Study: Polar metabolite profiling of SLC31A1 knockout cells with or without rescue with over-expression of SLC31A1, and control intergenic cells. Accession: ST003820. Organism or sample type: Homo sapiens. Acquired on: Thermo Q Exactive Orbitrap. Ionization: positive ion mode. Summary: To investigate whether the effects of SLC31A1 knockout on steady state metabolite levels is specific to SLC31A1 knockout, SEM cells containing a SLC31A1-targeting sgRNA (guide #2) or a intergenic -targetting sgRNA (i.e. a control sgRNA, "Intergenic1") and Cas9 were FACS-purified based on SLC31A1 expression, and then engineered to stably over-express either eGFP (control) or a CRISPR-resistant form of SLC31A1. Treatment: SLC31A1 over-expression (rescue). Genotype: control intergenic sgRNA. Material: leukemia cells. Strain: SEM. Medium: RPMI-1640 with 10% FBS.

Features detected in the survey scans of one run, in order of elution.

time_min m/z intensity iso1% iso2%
12.32 167.082 5.9e5 - -
12.32 188.093 5.9e5 - -
12.32 250.093 5.9e5 - -
12.32 235.119 5.9e5 - -
12.32 186.124 5.8e5 - -
12.32 117.102 5.8e5 - -
12.32 180.077 5.8e5 - -
12.32 216.098 5.8e5 - -
12.32 252.109 5.7e5 - -
12.32 139.061 5.7e5 - -
12.32 215.103 5.7e5 - -
12.32 180.113 5.7e5 - -
12.32 222.099 5.6e5 - -
12.32 199.119 5.6e5 - -
12.32 100.087 5.6e5 - -
12.32 226.082 5.5e5 - -
12.32 141.102 5.3e5 - -
12.32 247.093 5.3e5 - -
12.32 154.061 5.3e5 - -
12.32 173.056 5.2e5 - -
12.32 166.061 5.1e5 - -
12.32 189.113 5.0e5 - -
12.32 153.066 5.0e5 - -
12.32 161.082 4.8e5 - -
12.32 198.124 4.8e5 - -
12.32 246.135 4.7e5 - -
12.32 125.107 4.6e5 - -
12.32 187.071 4.6e5 - -
12.32 268.104 4.6e5 - -
12.32 135.067 4.5e5 - -
12.32 134.071 4.4e5 - -
12.32 157.108 4.4e5 - -
12.32 211.083 4.3e5 - -
12.32 214.118 4.3e5 - -
12.32 139.050 4.2e5 - -
12.32 143.045 4.2e5 - -
12.32 197.092 4.1e5 - -
12.32 135.076 4.1e5 - -
12.32 166.109 4.1e5 - -
12.32 100.112 4.0e5 - -
12.32 100.039 4.0e5 - -
12.32 120.066 3.9e5 - -
12.32 145.061 3.8e5 - -
12.32 160.108 3.8e5 - -
12.32 153.102 3.7e5 - -
12.32 143.154 3.7e5 - -
12.32 161.092 3.7e5 - -
12.32 162.076 3.6e5 - -
12.32 205.082 3.5e5 - -
12.32 241.093 3.5e5 - -
12.32 201.098 3.5e5 - -
12.32 139.018 3.4e5 - -
12.32 189.123 3.3e5 - -
12.32 89.035 3.3e5 - -
12.32 138.055 3.2e5 - -
12.32 202.082 3.1e5 - -
12.35 189.160 3.5e6 10 -
12.35 113.107 2.8e6 - -
12.35 157.170 1.7e6 - -
12.35 102.128 9.8e5 - -
12.35 146.980 7.2e5 - -
12.38 75.100 5.6e5 - -
12.48 369.250 1.3e6 20 -
12.48 364.203 4.5e5 - -
12.48 132.077 4.0e5 - -
12.48 185.128 3.5e5 - -
12.51 505.961 1.5e6 - -
12.51 84.044 5.5e5 - -
12.51 546.988 3.9e5 - -
12.51 96.068 3.5e5 - -
12.51 709.649 3.3e5 - -
12.54 126.103 3.1e6 - -
12.54 103.087 2.8e6 - -
12.54 128.118 2.6e6 - -
12.54 101.071 2.0e6 - -
12.54 130.098 1.4e6 - -
12.54 81.045 1.1e6 - -
12.54 119.082 6.3e5 - -
12.56 188.176 6.4e5 - -
12.56 144.113 5.8e5 - -
12.59 258.110 1.5e6 - -
12.59 132.066 1.3e6 - -
12.59 133.061 1.0e6 - -
12.59 298.097 9.5e5 - -
12.59 174.124 6.5e5 - -
12.59 333.087 6.5e5 - -
12.59 295.050 3.9e5 - -
12.62 112.051 1.2e6 - -
12.62 328.075 7.0e5 - -
12.62 306.093 7.0e5 - -
12.70 258.110 1.8e6 - -
12.70 185.077 1.5e6 - -
12.70 505.070 1.2e6 17 -
12.70 298.097 1.2e6 - -
12.70 171.076 8.4e5 - -
12.70 123.067 6.9e5 - -
12.70 295.050 6.0e5 - -
12.70 168.069 4.9e5 - -
12.70 193.109 4.6e5 - -
12.70 189.087 3.7e5 - -
